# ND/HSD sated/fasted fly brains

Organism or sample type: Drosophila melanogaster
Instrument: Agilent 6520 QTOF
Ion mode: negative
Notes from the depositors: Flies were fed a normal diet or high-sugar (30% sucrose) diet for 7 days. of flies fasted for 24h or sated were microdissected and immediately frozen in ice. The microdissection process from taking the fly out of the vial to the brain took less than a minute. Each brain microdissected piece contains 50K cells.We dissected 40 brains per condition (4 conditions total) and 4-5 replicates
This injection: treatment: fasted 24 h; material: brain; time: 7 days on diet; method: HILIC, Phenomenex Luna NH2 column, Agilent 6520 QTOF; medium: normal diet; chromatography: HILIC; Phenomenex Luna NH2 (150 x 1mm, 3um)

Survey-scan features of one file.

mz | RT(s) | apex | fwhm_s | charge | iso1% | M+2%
138.939 | 372 | 7.4e2 | 40 | - | - | -
449.140 | 372 | 7.2e2 | 32 | - | - | -
214.913 | 372 | 7.1e2 | 12 | - | - | -
448.137 | 373 | 1.4e3 | 32 | - | - | -
261.055 | 375 | 1.5e3 | 9 | - | - | -
176.982 | 375 | 1.1e3 | 39 | - | - | -
186.973 | 375 | 1.0e3 | 25 | - | - | -
881.020 | 375 | 7.0e2 | 36 | - | - | -
1003.917 | 375 | 6.9e2 | 24 | - | - | -
285.043 | 376 | 9.8e2 | 7 | - | - | -
201.038 | 378 | 7.7e2 | 16 | - | - | -
509.287 | 379 | 1.2e3 | 37 | - | - | -
205.159 | 379 | 8.2e2 | 42 | - | - | -
715.514 | 379 | 7.2e2 | 83 | - | - | -
285.046 | 382 | 1.2e3 | 66 | - | - | -
508.275 | 382 | 8.9e2 | 29 | - | - | -
807.495 | 382 | 7.3e2 | 8 | - | - | -
177.041 | 383 | 9.4e2 | 37 | - | - | -
485.283 | 383 | 7.0e2 | 34 | - | - | -
277.213 | 383 | 7.0e2 | 12 | - | - | -
288.906 | 383 | 6.7e2 | 4 | - | - | -
261.061 | 384 | 1.3e3 | 7 | - | - | -
254.903 | 384 | 7.8e2 | 17 | - | - | -
855.987 | 384 | 6.8e2 | 12 | - | - | -
310.900 | 385 | 6.8e2 | 21 | - | - | -
176.985 | 386 | 8.9e2 | 9 | - | - | -
215.033 | 387 | 8.7e2 | 9 | - | - | -
337.897 | 387 | 7.8e2 | 36 | - | - | -
738.506 | 388 | 1.1e3 | 95 | - | - | -
115.069 | 388 | 8.1e2 | 6 | - | - | -
235.182 | 388 | 7.5e2 | 23 | - | - | -
297.246 | 389 | 7.2e2 | 6 | - | - | -
282.083 | 390 | 1.0e3 | 24 | - | - | -
361.004 | 390 | 6.9e2 | 52 | - | - | -
209.067 | 391 | 8.8e2 | 20 | - | - | -
716.522 | 392 | 1.4e3 | 120 | - | - | -
483.272 | 392 | 9.7e2 | 41 | - | - | -
474.839 | 392 | 7.4e2 | 28 | - | - | -
210.921 | 393 | 1.8e3 | 39 | - | - | -
135.971 | 393 | 9.4e2 | 15 | - | - | -
176.928 | 393 | 8.4e2 | 21 | - | - | -
417.072 | 399 | 8.3e2 | 18 | - | - | -
156.946 | 400 | 1.2e3 | 19 | - | - | -
253.216 | 400 | 1.0e3 | 28 | - | - | -
435.086 | 402 | 1.2e3 | 21 | - | - | -
481.257 | 403 | 1.3e3 | 28 | - | - | -
249.027 | 404 | 1.5e3 | 11 | - | - | -
343.258 | 404 | 1.1e3 | 47 | - | - | -
295.225 | 404 | 8.5e2 | 24 | - | - | -
688.546 | 404 | 7.5e2 | 51 | - | - | -
212.073 | 405 | 9.1e2 | 31 | - | - | -
717.526 | 405 | 6.8e2 | 46 | - | - | -
741.526 | 407 | 9.9e2 | 81 | - | - | -
205.159 | 407 | 7.6e2 | 51 | - | - | -
312.904 | 407 | 7.3e2 | 16 | - | - | -
297.243 | 410 | 7.3e2 | 17 | - | - | -
265.148 | 410 | 7.2e2 | 21 | - | - | -
256.232 | 412 | 8.7e2 | 9 | - | - | -
156.949 | 413 | 1.3e3 | 25 | - | - | -
254.961 | 413 | 7.4e2 | 7 | - | - | -
212.912 | 414 | 8.0e2 | 27 | - | - | -
241.216 | 415 | 8.2e2 | 48 | - | - | -
195.032 | 416 | 8.5e2 | 12 | - | - | -
253.021 | 419 | 6.9e2 | 13 | - | - | -
1042.039 | 421 | 1.5e3 | 7 | - | - | -
261.057 | 421 | 1.5e3 | 40 | - | - | -
794.007 | 421 | 1.3e3 | 6 | - | - | -
994.035 | 421 | 7.7e2 | 23 | - | - | -
1010.027 | 421 | 7.1e2 | 16 | - | - | -
233.045 | 423 | 1.5e3 | 22 | - | - | -
727.993 | 424 | 7.3e2 | 57 | - | - | -
352.855 | 428 | 8.3e2 | 37 | - | - | -
730.569 | 428 | 6.9e2 | 101 | - | - | -
212.072 | 429 | 8.0e2 | 9 | - | - | -
261.056 | 430 | 9.8e2 | 9 | - | - | -
198.954 | 430 | 6.7e2 | 39 | - | - | -
185.154 | 431 | 1.7e3 | 20 | - | - | -
195.032 | 432 | 7.4e2 | 23 | - | - | -
263.045 | 432 | 6.7e2 | 25 | - | - | -
288.909 | 435 | 9.5e2 | 67 | - | - | -
259.920 | 435 | 6.6e2 | 19 | - | - | -
253.019 | 436 | 8.1e2 | 11 | - | - | -
335.903 | 437 | 9.1e2 | 38 | - | - | -
138.940 | 437 | 9.0e2 | 41 | - | - | -
1034.991 | 438 | 1.2e3 | 136 | - | - | -
120.039 | 438 | 1.1e3 | 19 | - | - | -
179.057 | 438 | 6.7e2 | 13 | - | - | -
176.982 | 439 | 1.5e3 | 92 | - | - | -
253.217 | 439 | 9.8e2 | 11 | - | - | -
138.018 | 439 | 9.4e2 | 15 | - | - | -
881.022 | 439 | 7.3e2 | 27 | - | - | -
286.911 | 440 | 1.9e3 | 112 | - | - | -
261.058 | 440 | 1.7e3 | 12 | - | - | -
958.970 | 440 | 1.7e3 | 52 | - | - | -
1031.980 | 440 | 1.2e3 | 9 | - | - | -
807.990 | 440 | 1.2e3 | 26 | - | - | -
267.160 | 440 | 8.6e2 | 26 | - | - | -
1176.231 | 440 | 8.0e2 | 7 | - | - | -
150.935 | 440 | 7.5e2 | 26 | - | - | -
330.912 | 440 | 7.4e2 | 12 | - | - | -
119.136 | 440 | 7.1e2 | 14 | - | - | -
209.067 | 441 | 9.2e2 | 40 | - | - | -
212.911 | 441 | 8.4e2 | 27 | - | - | -
135.970 | 441 | 7.9e2 | 58 | - | - | -
256.234 | 441 | 7.6e2 | 32 | - | - | -
270.880 | 442 | 1.8e3 | 104 | - | - | -
115.075 | 442 | 1.3e3 | 106 | - | - | -
365.227 | 443 | 8.2e2 | 23 | - | - | -
192.902 | 445 | 1.3e3 | 49 | - | - | -
281.248 | 447 | 1.1e3 | 17 | - | - | -
256.238 | 447 | 9.3e2 | 29 | - | - | -
214.912 | 447 | 6.7e2 | 22 | - | - | -
234.925 | 448 | 7.6e2 | 9 | - | - | -
225.081 | 448 | 7.5e2 | 20 | - | - | -
121.029 | 450 | 1.1e3 | 79 | - | - | -
293.176 | 451 | 1.1e3 | 46 | - | - | -
254.904 | 451 | 8.9e2 | 40 | - | - | -
435.080 | 452 | 8.4e2 | 12 | - | - | -
152.934 | 452 | 8.0e2 | 32 | - | - | -
401.127 | 452 | 7.1e2 | 13 | - | - | -
176.929 | 453 | 1.0e3 | 33 | - | - | -
134.973 | 458 | 8.4e2 | 16 | - | - | -
310.902 | 458 | 6.8e2 | 20 | - | - | -
261.056 | 459 | 1.6e3 | 49 | - | - | -
138.939 | 460 | 7.3e2 | 6 | - | - | -
284.269 | 460 | 6.8e2 | 15 | - | - | -
114.926 | 461 | 7.9e2 | 68 | - | - | -
281.247 | 462 | 1.2e3 | 7 | - | - | -
253.018 | 462 | 8.3e2 | 20 | - | - | -
132.936 | 463 | 1.7e3 | 54 | - | - | -
186.973 | 463 | 1.1e3 | 43 | - | - | -
312.906 | 463 | 9.2e2 | 70 | - | - | -
233.923 | 463 | 8.7e2 | 94 | - | - | -
209.068 | 464 | 9.0e2 | 38 | - | - | -
119.976 | 465 | 1.2e3 | 20 | - | - | -
396.862 | 465 | 1.1e3 | 86 | - | - | -
204.912 | 465 | 8.0e2 | 62 | - | - | -
358.882 | 465 | 7.5e2 | 11 | - | - | -
279.229 | 465 | 7.1e2 | 13 | - | - | -
249.030 | 466 | 1.8e3 | 8 | - | - | -
337.897 | 466 | 1.1e3 | 29 | - | - | -
474.842 | 467 | 6.8e2 | 32 | - | - | -
168.965 | 467 | 6.7e2 | 11 | - | - | -
1042.039 | 468 | 1.4e3 | 6 | - | - | -
969.001 | 468 | 1.1e3 | 71 | - | - | -
1016.986 | 468 | 1.0e3 | 22 | - | - | -
605.998 | 468 | 9.4e2 | 53 | - | - | -
1176.231 | 468 | 8.1e2 | 4 | - | - | -
855.981 | 468 | 7.3e2 | 19 | - | - | -
998.014 | 468 | 7.2e2 | 34 | - | - | -
195.031 | 469 | 8.1e2 | 13 | - | - | -
254.960 | 470 | 7.5e2 | 9 | - | - | -
192.902 | 471 | 1.4e3 | 71 | - | - | -
212.074 | 471 | 8.3e2 | 33 | - | - | -
279.232 | 471 | 7.1e2 | 26 | - | - | -
356.991 | 471 | 6.8e2 | 7 | - | - | -
152.936 | 473 | 8.0e2 | 13 | - | - | -
881.024 | 473 | 6.7e2 | 115 | - | - | -
138.942 | 474 | 1.1e3 | 16 | - | - | -
94.980 | 474 | 1.0e3 | 8 | - | - | -
212.910 | 475 | 9.0e2 | 11 | - | - | -
249.031 | 476 | 1.7e3 | 8 | - | - | -
176.928 | 476 | 1.1e3 | 91 | - | - | -
358.878 | 476 | 9.2e2 | 49 | - | - | -
435.083 | 478 | 9.7e2 | 22 | - | - | -
417.073 | 479 | 7.1e2 | 13 | - | - | -
396.864 | 480 | 1.1e3 | 21 | - | - | -
687.542 | 480 | 6.7e2 | 13 | - | - | -
727.546 | 482 | 8.5e2 | 36 | - | - | -
212.070 | 482 | 7.3e2 | 7 | - | - | -
132.936 | 483 | 1.7e3 | 65 | - | - | -
233.923 | 483 | 1.1e3 | 53 | - | - | -
138.938 | 483 | 9.4e2 | 19 | - | - | -
335.899 | 483 | 9.0e2 | 15 | - | - | -
206.009 | 483 | 8.0e2 | 44 | - | - | -
253.021 | 484 | 9.1e2 | 19 | - | - | -
315.252 | 484 | 7.8e2 | 20 | - | - | -
234.923 | 485 | 1.0e3 | 18 | - | - | -
281.250 | 485 | 9.9e2 | 39 | - | - | -
257.922 | 485 | 6.7e2 | 9 | - | - | -
279.231 | 486 | 7.4e2 | 21 | - | - | -
352.855 | 486 | 7.3e2 | 33 | - | - | -
180.034 | 487 | 1.8e3 | 10 | - | - | -
235.180 | 487 | 1.2e3 | 33 | - | - | -
256.236 | 487 | 8.8e2 | 65 | - | - | -
284.266 | 487 | 7.9e2 | 37 | - | - | -
687.546 | 487 | 7.6e2 | 31 | - | - | -
249.028 | 488 | 1.9e3 | 21 | - | - | -
137.934 | 488 | 7.2e2 | 11 | - | - | -
474.839 | 488 | 6.7e2 | 39 | - | - | -
337.896 | 490 | 9.6e2 | 7 | - | - | -
214.915 | 490 | 8.4e2 | 9 | - | - | -
253.018 | 490 | 7.7e2 | 7 | - | - | -
150.937 | 490 | 7.6e2 | 49 | - | - | -
212.073 | 490 | 7.6e2 | 39 | - | - | -
155.946 | 492 | 2.0e3 | 107 | - | - | -
253.109 | 493 | 6.9e2 | 10 | - | - | -
88.040 | 493 | 6.8e2 | 7 | - | - | -
1042.045 | 494 | 1.6e3 | 8 | - | - | -
1031.978 | 494 | 1.2e3 | 20 | - | - | -
